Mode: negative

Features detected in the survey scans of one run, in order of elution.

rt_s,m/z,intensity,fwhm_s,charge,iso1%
732,316.744,1.2e1,4,-,-
732,162.980,7.1e0,4,-,-
733,118.900,1.0e1,6,-,-
734,405.268,1.9e1,4,-,-
735,141.873,1.1e1,6,-,-
735,134.988,8.1e0,7,-,-
735,901.683,9.1e0,8,-,-
736,101.937,7.4e0,3,-,-
736,195.812,5.7e1,10,-,-
736,178.866,1.7e1,5,-,-
737,311.168,3.9e1,4,-,-
737,485.286,3.2e1,14,-,-
737,146.937,1.1e1,3,-,-
738,134.889,5.3e1,7,-,-
738,140.863,9.0e0,13,-,-
738,103.920,8.1e0,19,-,-
739,297.241,8.1e0,6,-,-
740,176.841,1.9e1,4,-,-
740,140.870,7.7e0,5,-,-
740,177.854,7.1e0,9,-,-
741,168.837,7.2e1,38,-,-
741,195.811,5.6e1,8,-,-
741,445.240,3.1e1,8,-,-
742,405.260,2.4e1,7,-,-
742,102.953,1.8e1,6,-,-
742,178.860,1.4e1,4,-,-
742,368.969,8.1e0,8,-,-
742,122.893,8.1e0,6,-,-
743,117.928,2.5e1,19,-,-
743,164.838,2.0e1,7,-,-
743,127.871,1.5e1,3,-,-
744,311.169,3.6e1,4,-,-
744,485.285,4.8e1,6,-,-
744,199.808,3.4e1,22,-,-
744,325.177,1.3e1,10,-,-
745,176.831,1.7e1,5,-,-
745,100.934,2.4e1,4,-,-
746,270.871,7.1e0,3,-,-
746,182.856,1.0e1,3,-,-
747,293.178,1.0e1,7,-,-
747,486.285,1.6e1,3,-,-
747,144.911,8.1e0,4,-,-
748,164.835,1.6e1,5,-,-
749,445.233,3.7e1,18,-,-
749,127.873,2.2e1,6,-,-
749,171.831,8.1e0,5,-,-
749,321.210,7.1e0,4,-,-
750,134.893,4.6e1,5,-,-
750,405.265,2.8e1,14,-,-
750,102.948,1.5e1,4,-,-
750,141.870,1.2e1,5,-,-
750,112.984,1.0e1,13,-,-
750,174.829,5.0e1,17,-,-
750,125.872,2.3e1,3,-,-
750,102.944,1.3e1,4,-,-
751,162.838,4.5e1,6,-,-
751,486.282,2.0e1,5,-,-
751,446.234,1.0e1,6,-,-
752,183.014,1.2e1,9,-,-
752,195.812,5.7e1,20,-,-
752,125.876,2.5e1,4,-,-
752,140.868,1.2e1,8,-,-
754,137.008,2.9e1,13,-,-
754,102.915,1.2e1,6,-,-
755,206.829,1.2e1,5,-,-
755,250.147,9.1e0,9,-,-
755,481.258,2.1e1,5,-,-
756,445.233,3.0e1,5,-,-
756,127.870,1.6e1,7,-,-
757,901.657,1.2e1,9,-,-
758,118.930,7.1e0,6,-,-
759,134.884,5.4e1,5,-,-
759,324.768,8.1e0,5,-,-
759,136.878,4.6e1,8,-,-
759,138.868,3.3e1,5,-,-
759,117.926,1.7e1,9,-,-
759,318.735,1.6e1,4,-,-
759,129.873,7.6e0,3,-,-
760,902.669,7.7e0,7,-,-
760,277.144,9.1e0,5,-,-
761,159.869,1.1e1,5,-,-
761,353.199,7.1e0,5,-,-
762,100.928,3.3e1,8,-,-
762,161.865,1.4e1,3,-,-
762,208.833,7.4e0,4,-,-
762,368.975,7.1e0,4,-,-
763,112.986,8.1e0,9,-,-
763,135.896,8.1e0,5,-,-
763,320.731,8.1e0,6,-,-
763,114.937,1.2e1,6,-,-
764,241.794,7.1e0,6,-,-
764,486.284,2.4e1,8,-,-
764,309.172,2.2e1,3,-,-
766,137.007,2.4e1,6,-,-
766,159.868,1.0e1,4,-,-
766,164.837,1.6e1,4,-,-
767,102.946,1.3e1,11,-,-
768,117.925,1.9e1,6,-,-
768,901.690,1.1e1,4,-,-
769,100.929,2.8e1,6,-,-
770,125.872,2.2e1,6,-,-
771,311.169,7.2e1,25,-,-
771,405.263,2.8e1,10,-,-
771,178.864,1.7e1,6,-,-
771,140.866,1.2e1,5,-,-
771,143.866,9.1e0,4,-,-
771,113.928,9.1e0,6,-,-
771,184.853,7.3e0,5,-,-
771,127.875,1.2e1,6,-,-
771,451.320,1.0e1,5,-,-
771,153.869,9.1e0,11,-,-
772,134.885,6.2e1,5,-,-
772,164.834,2.1e1,5,-,-
772,250.145,1.3e1,6,-,-
773,137.013,1.9e1,5,-,-
773,180.864,1.4e1,3,-,-
773,135.895,9.1e0,6,-,-
774,136.875,4.3e1,16,-,-
774,195.811,5.6e1,13,-,-
774,199.807,3.1e1,10,-,-
774,138.873,3.0e1,11,-,-
774,114.943,1.5e1,5,-,-
775,197.810,4.8e1,4,-,-
775,164.837,1.7e1,8,-,-
775,101.932,9.9e0,3,-,-
775,102.915,9.4e0,5,-,-
776,293.175,1.3e1,7,-,-
777,486.282,3.3e1,6,-,-
777,117.928,2.2e1,4,-,-
777,182.866,1.4e1,7,-,-
777,127.874,1.4e1,4,-,-
778,102.947,1.5e1,6,-,-
778,206.972,1.0e1,6,-,-
778,481.259,2.0e1,5,-,-
778,118.927,9.1e0,5,-,-
779,311.171,4.8e1,6,-,-
779,555.285,1.1e1,8,-,-
779,263.161,6.4e1,7,-,-
779,137.009,3.1e1,12,-,-
779,279.164,1.6e1,11,-,-
779,140.869,1.6e1,11,-,-
779,264.174,1.3e1,5,-,-
780,125.875,2.0e1,12,-,-
781,114.937,1.2e1,4,-,-
781,197.809,4.8e1,5,-,-
781,162.841,3.5e1,17,-,-
781,103.919,8.1e0,5,-,-
782,176.825,1.9e1,10,-,-
782,316.724,1.3e1,3,-,-
782,518.962,1.1e1,6,-,-
783,141.866,9.1e0,8,-,-
783,481.347,8.1e0,5,-,-
785,160.844,3.9e1,8,-,-
785,100.914,1.3e1,4,-,-
785,311.172,4.1e1,4,-,-
785,405.264,3.8e1,11,-,-
785,100.932,2.7e1,11,-,-
786,902.686,1.2e1,4,-,-
786,195.809,3.3e1,5,-,-
787,309.173,2.8e1,13,-,-
787,176.830,2.2e1,8,-,-
787,114.936,1.1e1,4,-,-
787,309.179,2.5e1,12,-,-
787,118.931,9.5e0,4,-,-
787,113.933,9.1e0,4,-,-
788,136.874,5.5e1,10,-,-
788,199.858,8.1e0,5,-,-
789,199.804,2.8e1,10,-,-
789,312.165,8.1e0,4,-,-
790,138.872,3.2e1,14,-,-
790,183.012,7.5e0,6,-,-
791,127.870,1.8e1,9,-,-
791,406.272,1.0e1,4,-,-
791,207.830,8.1e0,5,-,-
791,381.236,7.1e0,7,-,-
792,551.387,1.9e1,6,-,-
792,164.839,1.5e1,4,-,-
792,321.211,1.4e1,7,-,-
792,102.914,8.7e0,7,-,-
792,112.991,9.7e0,4,-,-
792,101.931,9.5e0,5,-,-
793,293.176,1.9e1,5,-,-
793,264.163,2.6e1,5,-,-
793,344.858,9.1e0,3,-,-
794,195.810,3.4e1,5,-,-
794,697.478,9.0e0,5,-,-
795,683.494,1.1e1,4,-,-
795,112.981,9.1e0,4,-,-
795,493.330,8.1e0,5,-,-
795,316.733,1.6e1,7,-,-
795,498.922,1.1e1,5,-,-
797,320.718,8.1e0,3,-,-
798,405.271,3.8e1,8,-,-
798,176.823,2.0e1,5,-,-
798,395.258,8.1e0,8,-,-
799,162.838,4.1e1,4,-,-
799,102.943,1.5e1,4,-,-
799,163.868,1.5e1,4,-,-
799,182.859,1.3e1,7,-,-
799,495.339,9.1e0,6,-,-
800,118.903,1.0e1,7,-,-
800,162.842,3.7e1,5,-,-
800,265.152,1.3e1,5,-,-
801,901.675,2.7e1,4,-,-
801,324.762,1.0e1,4,-,-
801,113.931,1.0e1,7,-,-
801,483.279,8.1e0,6,-,-
802,174.827,5.2e1,5,-,-
802,555.291,1.3e1,4,-,-
802,100.929,3.6e1,5,-,-
802,127.874,1.4e1,7,-,-
802,326.750,1.3e1,5,-,-
803,311.169,3.2e1,14,-,-
803,164.829,9.1e0,3,-,-
803,683.514,8.4e0,5,-,-
803,134.880,5.0e1,4,-,-
803,160.841,2.9e1,9,-,-
803,486.282,2.8e1,4,-,-
803,206.820,1.4e1,6,-,-
803,178.981,7.7e0,4,-,-
804,136.874,4.7e1,5,-,-
805,100.935,3.4e1,3,-,-
805,180.860,2.3e1,10,-,-
805,112.986,1.3e1,2,-,-
805,465.322,1.3e1,4,-,-
805,159.871,9.5e0,4,-,-
806,118.927,8.4e0,4,-,-
806,162.839,3.1e1,13,-,-
807,299.258,1.2e1,5,-,-
807,112.983,1.1e1,5,-,-
808,140.871,1.6e1,8,-,-
809,405.261,6.6e1,9,-,-
809,197.812,3.3e1,5,-,-
809,164.840,1.1e1,11,-,-
810,195.812,2.9e1,9,-,-
810,486.287,2.9e1,5,-,-
810,321.213,1.7e1,5,-,-
810,318.726,1.3e1,7,-,-
810,199.857,1.1e1,4,-,-
810,184.867,8.1e0,7,-,-
811,117.927,2.2e1,45,-,-
811,592.234,1.1e1,3,-,-
811,171.832,9.2e0,5,-,-
812,425.267,8.1e0,3,-,-
812,901.689,3.0e1,4,-,-
813,134.881,6.1e1,7,-,-
813,353.199,2.3e1,5,-,-
813,101.940,8.8e0,6,-,-
813,138.872,3.8e1,12,-,-
813,325.186,2.3e1,13,-,-
814,137.010,2.8e1,24,-,-
815,160.844,3.3e1,14,-,-
815,137.007,2.0e1,19,-,-
815,353.206,2.0e1,8,-,-
815,164.837,1.2e1,4,-,-
815,316.722,1.7e1,10,-,-
815,125.872,1.4e1,3,-,-
815,161.871,1.4e1,4,-,-
817,902.663,2.7e1,8,-,-
817,176.831,2.2e1,5,-,-
817,140.869,2.2e1,7,-,-
817,324.750,1.2e1,5,-,-
817,542.742,7.1e0,5,-,-
818,178.868,1.8e1,7,-,-
818,904.689,7.1e0,5,-,-
819,197.809,3.7e1,11,-,-
819,135.895,8.1e0,5,-,-
819,127.871,9.1e0,8,-,-
820,339.192,1.4e1,4,-,-
820,134.877,4.9e1,8,-,-
820,214.817,8.1e0,6,-,-
821,112.986,1.0e1,6,-,-
822,195.812,3.1e1,5,-,-
822,486.293,2.1e1,5,-,-
822,473.371,9.1e0,5,-,-
822,199.802,1.5e1,4,-,-
822,903.687,1.4e1,3,-,-
823,160.840,3.4e1,6,-,-
823,125.872,1.3e1,4,-,-
823,487.281,9.1e0,5,-,-
824,465.332,2.0e1,3,-,-
824,406.265,2.6e1,7,-,-
825,110.941,7.1e0,7,-,-
826,197.808,3.1e1,11,-,-
826,320.733,1.5e1,3,-,-
827,173.837,1.1e1,7,-,-
827,159.880,9.7e0,5,-,-
827,128.929,9.1e0,2,-,-
828,321.209,1.8e1,4,-,-
828,199.854,1.7e1,2,-,-
828,125.912,1.0e1,4,-,-
829,136.875,6.2e1,23,-,-
829,483.275,1.0e1,6,-,-
829,902.682,2.9e1,6,-,-
829,318.722,1.5e1,13,-,-
830,293.178,2.7e1,7,-,-
830,134.884,6.7e1,5,-,-
830,100.931,4.9e1,18,-,-
830,176.828,1.9e1,14,-,-
831,263.169,3.2e1,9,-,-
831,159.870,1.8e1,4,-,-
831,160.844,3.2e1,8,-,-
832,117.924,2.2e1,8,-,-
832,101.937,1.4e1,2,-,-
832,112.989,8.1e0,4,-,-
832,127.875,7.1e0,5,-,-
832,137.005,2.3e1,4,-,-
832,125.872,1.3e1,8,-,-
833,102.911,1.4e1,3,-,-
833,904.660,8.3e0,4,-,-
833,902.669,4.1e1,12,-,-
834,160.840,2.1e1,5,-,-
834,182.861,1.8e1,8,-,-
835,199.803,1.5e1,6,-,-
836,325.185,5.2e1,19,-,-
836,316.727,1.6e1,6,-,-
836,206.826,1.1e1,8,-,-
836,101.931,1.0e1,6,-,-
836,326.754,2.1e1,5,-,-
837,321.219,1.5e1,5,-,-
837,467.303,1.2e1,6,-,-
837,263.165,3.6e1,9,-,-
837,117.928,2.7e1,14,-,-
837,683.508,1.5e1,4,-,-
838,125.918,1.6e1,2,-,-
838,713.174,1.2e1,4,-,-
838,293.176,2.9e1,5,-,-
838,447.246,2.8e1,7,-,-
838,197.811,2.5e1,4,-,-
839,208.827,1.2e1,4,-,-
841,887.685,2.1e1,4,-,-
841,195.811,2.3e1,11,-,-
841,321.210,1.8e1,5,-,-
841,118.904,1.3e1,11,-,-
842,160.842,2.1e1,10,-,-
842,102.915,1.7e1,5,-,-
842,125.876,1.1e1,7,-,-
842,110.944,9.3e0,4,-,-
843,887.673,1.1e1,5,-,-
843,163.859,1.1e1,4,-,-
844,793.594,9.1e0,3,-,-
845,101.931,1.5e1,5,-,-
845,114.939,1.3e1,4,-,-
845,901.672,6.0e1,15,-,-
845,314.733,1.4e1,3,-,-
845,102.951,1.0e1,5,-,-
846,159.868,1.7e1,5,-,-
846,486.284,1.6e1,8,-,-
846,210.818,9.1e0,5,-,-
847,117.925,3.0e1,16,-,-
847,125.871,8.8e0,5,-,-
847,127.904,7.9e0,4,-,-
847,182.863,2.2e1,7,-,-
847,176.823,2.0e1,3,-,-
847,163.864,1.9e1,5,-,-
847,324.754,1.9e1,4,-,-
847,114.930,1.4e1,4,-,-
847,452.317,9.1e0,3,-,-
848,134.879,6.2e1,6,-,-
848,888.667,1.1e1,10,-,-
848,467.321,1.0e1,3,-,-
849,125.920,1.6e1,3,-,-
849,192.829,9.8e0,4,-,-
849,188.896,1.0e1,9,-,-
849,144.923,7.1e0,5,-,-
850,140.868,1.4e1,4,-,-
850,473.384,1.0e1,4,-,-
850,447.253,3.1e1,14,-,-
851,915.684,1.8e1,5,-,-
851,125.874,7.1e0,6,-,-
852,162.843,2.3e1,6,-,-
852,176.826,1.9e1,7,-,-
852,873.678,1.5e1,8,-,-
852,127.872,1.2e1,4,-,-
852,210.824,8.8e0,4,-,-
852,263.164,3.7e1,14,-,-
852,101.932,1.4e1,3,-,-
852,200.859,8.1e0,5,-,-
852,653.476,7.1e0,3,-,-
853,180.862,2.9e1,14,-,-
853,114.934,1.3e1,6,-,-
853,216.814,7.1e0,5,-,-
854,411.248,1.9e1,5,-,-
854,161.865,1.4e1,4,-,-
854,655.514,9.1e0,4,-,-
854,886.682,8.4e0,3,-,-
855,138.868,3.5e1,9,-,-
855,903.663,3.1e1,4,-,-
855,182.858,2.0e1,7,-,-
855,606.247,1.9e1,4,-,-
855,713.157,1.1e1,5,-,-
855,113.929,9.1e0,6,-,-
856,406.268,3.3e1,8,-,-
856,447.247,3.1e1,10,-,-
856,163.864,1.3e1,7,-,-
856,102.909,8.1e0,7,-,-
857,117.930,2.8e1,6,-,-
857,466.317,1.0e1,4,-,-
857,184.861,8.1e0,4,-,-
857,140.872,1.7e1,6,-,-
